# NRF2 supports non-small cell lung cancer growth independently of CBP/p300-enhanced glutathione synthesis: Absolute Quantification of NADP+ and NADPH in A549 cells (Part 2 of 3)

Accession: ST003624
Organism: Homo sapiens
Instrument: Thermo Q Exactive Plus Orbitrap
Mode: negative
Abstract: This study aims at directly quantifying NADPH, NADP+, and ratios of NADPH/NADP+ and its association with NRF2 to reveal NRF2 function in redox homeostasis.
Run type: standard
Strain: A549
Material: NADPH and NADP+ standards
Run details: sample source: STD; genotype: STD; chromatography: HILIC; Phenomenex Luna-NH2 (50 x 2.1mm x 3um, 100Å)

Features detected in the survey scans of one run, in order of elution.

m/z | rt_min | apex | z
141.029 | 2.13 | 5.4e4 | -
375.017 | 2.13 | 4.7e4 | -
559.951 | 2.13 | 3.3e4 | -
239.060 | 2.13 | 3.2e4 | -
219.007 | 2.13 | 1.3e6 | -
359.015 | 2.13 | 3.5e5 | -
76.970 | 2.13 | 3.4e5 | -
378.985 | 2.13 | 2.5e5 | -
216.986 | 2.13 | 1.6e5 | -
796.936 | 2.13 | 3.6e4 | -
237.993 | 2.13 | 3.3e4 | -
80.965 | 2.14 | 5.8e4 | -
225.024 | 2.14 | 3.3e4 | -
224.120 | 2.14 | 3.3e4 | -
208.065 | 2.14 | 3.3e4 | -
513.308 | 2.14 | 2.8e4 | -
186.113 | 2.14 | 2.6e4 | -
172.082 | 2.15 | 2.3e5 | -
202.980 | 2.15 | 9.0e4 | -
641.955 | 2.15 | 4.8e4 | -
284.031 | 2.15 | 4.6e4 | -
175.047 | 2.15 | 2.8e4 | -
132.982 | 2.15 | 1.5e6 | -
216.992 | 2.15 | 8.9e5 | -
172.081 | 2.15 | 2.7e5 | -
90.972 | 2.15 | 1.8e5 | -
202.978 | 2.15 | 1.0e5 | -
174.985 | 2.15 | 6.3e4 | -
696.988 | 2.15 | 5.4e4 | -
126.997 | 2.15 | 4.1e4 | -
261.186 | 2.15 | 3.8e4 | -
212.120 | 2.15 | 3.5e4 | -
497.991 | 2.15 | 3.4e4 | -
93.035 | 2.15 | 3.4e4 | -
286.995 | 2.15 | 3.1e4 | -
135.971 | 2.16 | 7.8e5 | -
497.313 | 2.16 | 1.5e5 | -
517.004 | 2.16 | 3.9e4 | -
241.217 | 2.16 | 3.0e4 | -
160.008 | 2.16 | 2.6e4 | -
155.947 | 2.16 | 9.6e5 | -
720.949 | 2.16 | 8.4e4 | -
330.947 | 2.16 | 6.8e4 | -
238.990 | 2.16 | 3.6e4 | -
137.025 | 2.16 | 3.3e4 | -
510.967 | 2.16 | 2.7e4 | -
172.096 | 2.17 | 2.4e5 | -
441.018 | 2.17 | 7.0e4 | -
204.026 | 2.17 | 3.6e4 | -
203.001 | 2.17 | 3.3e4 | -
427.002 | 2.17 | 2.7e4 | -
662.909 | 2.17 | 2.6e4 | -
129.031 | 2.17 | 2.6e4 | -
376.988 | 2.17 | 6.0e4 | -
288.984 | 2.17 | 3.7e4 | -
65.015 | 2.18 | 9.7e5 | -
540.002 | 2.18 | 6.9e4 | -
449.291 | 2.18 | 4.5e4 | -
175.040 | 2.18 | 3.2e4 | -
254.949 | 2.18 | 2.9e4 | -
509.977 | 2.18 | 2.6e4 | -
132.982 | 2.18 | 1.4e6 | -
94.981 | 2.18 | 9.8e5 | -
216.989 | 2.18 | 2.8e5 | -
178.986 | 2.18 | 2.1e5 | -
231.019 | 2.18 | 6.1e4 | -
492.965 | 2.18 | 3.4e4 | -
96.978 | 2.18 | 2.8e4 | -
272.922 | 2.18 | 2.7e4 | -
216.142 | 2.18 | 2.7e4 | -
553.339 | 2.18 | 2.6e4 | -
603.961 | 2.19 | 3.9e4 | -
75.009 | 2.19 | 3.1e4 | -
216.977 | 2.19 | 6.8e4 | -
367.997 | 2.19 | 3.4e4 | -
299.024 | 2.20 | 4.1e4 | -
217.052 | 2.20 | 3.9e4 | -
578.992 | 2.20 | 3.7e4 | -
218.993 | 2.20 | 2.7e4 | -
135.971 | 2.20 | 7.5e5 | -
73.030 | 2.20 | 4.7e5 | -
202.126 | 2.20 | 3.4e4 | -
172.994 | 2.20 | 3.1e4 | -
125.043 | 2.20 | 2.9e4 | -
109.041 | 2.20 | 2.9e4 | -
159.015 | 2.20 | 2.6e4 | -
194.083 | 2.20 | 2.5e4 | -
94.981 | 2.21 | 1.0e6 | -
76.970 | 2.21 | 3.4e5 | -
217.033 | 2.21 | 6.7e4 | -
216.971 | 2.21 | 6.5e4 | -
201.979 | 2.21 | 4.7e4 | -
494.302 | 2.21 | 3.6e4 | -
370.869 | 2.21 | 3.4e4 | -
84.951 | 2.21 | 3.1e4 | -
157.036 | 2.21 | 1.1e5 | -
184.010 | 2.21 | 9.5e4 | -
174.985 | 2.21 | 5.7e4 | -
172.104 | 2.21 | 3.8e4 | -
196.904 | 2.21 | 3.2e4 | -
